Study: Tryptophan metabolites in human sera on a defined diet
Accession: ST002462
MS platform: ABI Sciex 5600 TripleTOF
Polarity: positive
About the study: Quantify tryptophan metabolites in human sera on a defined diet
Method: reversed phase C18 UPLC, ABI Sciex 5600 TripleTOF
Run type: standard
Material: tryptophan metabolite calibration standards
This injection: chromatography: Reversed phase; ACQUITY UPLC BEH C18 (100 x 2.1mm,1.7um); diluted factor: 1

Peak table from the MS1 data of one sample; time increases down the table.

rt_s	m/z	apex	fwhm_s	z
713	234.119	1.6e2	41	-
713	256.107	1.3e2	12	-
713	125.117	1.3e2	14	-
713	223.195	1.3e2	37	-
713	158.098	1.2e2	74	-
713	241.132	1.2e2	23	-
713	225.940	1.2e2	32	-
713	131.963	1.1e2	34	-
713	115.085	9.8e1	28	-
713	127.124	8.6e1	18	-
713	91.018	8.0e1	23	-
713	104.965	7.8e1	25	-
713	86.103	7.1e1	18	-
713	141.106	6.3e1	18	-
715	201.098	1.1e2	16	-
715	59.052	9.7e1	48	-
715	268.137	8.3e1	25	-
715	137.074	7.7e1	21	-
718	187.079	2.1e2	46	-
718	183.093	2.0e2	21	-
718	165.081	1.5e2	21	-
718	87.945	1.5e2	87	-
718	108.972	1.4e2	11	-
718	167.123	1.4e2	60	-
718	99.053	1.1e2	62	-
718	110.070	1.1e2	41	-
718	153.142	1.0e2	69	-
718	139.053	8.1e1	23	-
718	76.938	7.6e1	21	-
718	179.162	7.4e1	92	-
720	305.197	2.1e2	37	-
720	85.001	1.7e2	46	-
720	197.102	9.6e1	16	-
720	102.136	5.4e1	28	-
720	52.009	5.0e1	28	-
720	100.942	4.8e1	14	-
725	79.005	1.0e2	51	-
725	115.102	9.3e1	37	-
725	178.178	7.4e1	16	-
725	371.360	7.2e1	18	-
727	151.127	1.7e2	23	-
727	265.137	1.5e2	34	-
727	101.067	1.1e2	18	-
727	137.110	1.1e2	53	-
727	127.089	5.8e1	41	-
727	98.068	5.1e1	18	-
729	113.071	1.8e2	18	-
729	225.139	1.0e2	18	-
729	97.073	8.4e1	37	-
729	199.191	8.4e1	57	-
729	217.183	8.0e1	23	-
729	177.146	7.2e1	23	-
729	147.058	5.5e1	23	-
731	80.947	5.1e1	37	-
734	129.065	1.6e2	53	-
734	218.133	1.2e2	18	-
734	172.010	8.2e1	34	-
734	267.153	7.9e1	28	-
734	233.107	7.8e1	28	-
734	197.176	7.6e1	14	-
734	113.117	4.3e1	32	-
736	215.149	2.2e2	39	-
736	253.210	2.2e2	16	-
736	295.188	2.0e2	14	-
736	135.940	1.9e2	14	-
736	102.101	1.8e2	11	-
736	229.166	1.8e2	23	-
736	263.191	1.8e2	9	-
736	393.347	1.7e2	12	-
736	271.148	1.6e2	11	-
736	310.277	1.6e2	14	-
736	301.177	1.6e2	28	-
736	116.979	1.4e2	28	-
736	175.132	1.3e2	11	-
736	84.952	1.2e2	90	-
736	195.091	1.1e2	18	-
736	109.075	1.0e2	53	-
736	258.915	8.7e1	14	-
736	133.041	8.3e1	57	-
736	116.153	7.3e1	21	-
736	309.243	7.1e1	18	-
736	209.141	7.0e1	21	-
736	337.205	7.0e1	41	-
736	152.085	6.7e1	25	-
736	109.092	6.6e1	18	-
738	185.113	6.7e1	32	-
738	88.119	6.2e1	28	-
748	263.193	1.4e2	9	-
748	169.140	6.9e1	39	-
750	167.089	1.7e2	18	-
750	204.159	1.2e2	7	-
752	151.092	6.4e1	16	-
752	121.076	5.3e1	32	-
754	225.174	2.2e2	18	-
754	91.513	2.2e2	11	-
754	441.352	2.2e2	12	-
754	367.341	2.1e2	16	-
754	127.973	2.1e2	21	-
754	281.170	2.0e2	11	-
754	325.203	2.0e2	16	-
754	178.143	2.0e2	21	-
754	310.277	2.0e2	11	-
754	161.114	2.0e2	16	-
754	307.188	1.9e2	12	-
754	186.242	1.8e2	9	-
754	185.006	1.8e2	14	-
754	132.077	1.8e2	11	-
754	220.139	1.8e2	57	-
754	181.106	1.8e2	25	-
754	245.910	1.7e2	9	-
754	137.110	1.6e2	14	-
754	253.135	1.6e2	16	-
754	215.114	1.6e2	14	-
754	135.940	1.5e2	11	-
754	100.121	1.5e2	14	-
754	140.978	1.4e2	7	-
754	283.150	1.4e2	21	-
754	249.173	1.4e2	14	-
754	208.967	1.3e2	14	-
754	203.076	1.3e2	16	-
754	129.079	1.3e2	28	-
754	155.086	1.2e2	21	-
754	110.070	1.1e2	9	-
754	100.084	1.1e2	53	-
754	97.976	1.1e2	23	-
754	149.075	9.1e1	14	-
757	239.191	1.2e2	18	-
757	197.105	1.2e2	23	-
757	138.002	9.1e1	28	-
757	203.129	9.1e1	14	-
757	323.222	8.1e1	25	-
757	222.174	7.6e1	14	-
757	135.057	6.5e1	25	-
761	218.133	1.6e2	41	-
761	223.194	1.6e2	23	-
761	169.142	1.1e2	28	-
761	195.095	9.5e1	18	-
761	116.978	9.1e1	23	-
764	369.233	2.2e2	23	-
764	194.140	2.2e2	62	-
764	191.126	2.2e2	37	-
764	313.180	2.1e2	34	-
764	161.029	1.7e2	23	-
764	235.159	1.6e2	30	-
764	177.130	1.5e2	25	-
764	268.135	1.4e2	14	-
764	144.011	1.1e2	37	-
764	123.128	1.1e2	51	-
764	209.102	9.8e1	25	-
764	138.141	9.6e1	99	-
764	245.174	8.8e1	28	-
764	179.087	8.5e1	39	-
764	130.099	7.3e1	18	-
771	183.099	2.2e2	18	-
771	181.142	2.1e2	23	-
771	277.178	9.6e1	21	-
773	263.194	1.8e2	55	-
773	110.070	1.3e2	7	-
773	229.170	1.2e2	25	-
773	189.075	7.1e1	21	-
775	153.142	2.0e2	28	-
775	301.179	1.7e2	18	-
775	367.217	1.3e2	14	-
775	57.938	9.7e1	55	-
775	207.198	9.1e1	41	-
775	74.065	8.9e1	48	-
775	177.182	6.5e1	18	-
775	299.188	6.0e1	23	-
775	64.010	5.5e1	14	-
777	270.312	2.1e2	30	-
777	351.258	2.0e2	14	-
777	311.222	1.7e2	23	-
777	184.907	1.6e2	14	-
777	240.223	1.6e2	12	-
777	148.102	1.3e2	18	-
777	253.133	1.3e2	18	-
777	183.160	1.2e2	14	-
777	221.140	1.2e2	32	-
777	207.124	1.1e2	18	-
777	193.105	1.1e2	37	-
777	351.347	1.1e2	18	-
777	167.161	1.0e2	46	-
777	115.087	1.0e2	16	-
777	80.947	8.9e1	9	-
777	143.120	7.7e1	25	-
777	105.043	6.2e1	9	-
780	111.127	1.7e2	11	-
780	251.194	1.5e2	23	-
780	85.002	1.5e2	39	-
780	237.138	1.4e2	16	-
780	135.130	1.3e2	18	-
780	271.148	1.3e2	18	-
780	79.005	1.2e2	37	-
780	111.090	1.1e2	55	-
780	55.937	9.9e1	32	-
780	81.058	9.8e1	55	-
780	301.111	9.8e1	32	-
780	126.068	8.4e1	41	-
780	56.015	7.1e1	46	-
780	59.053	6.6e1	23	-
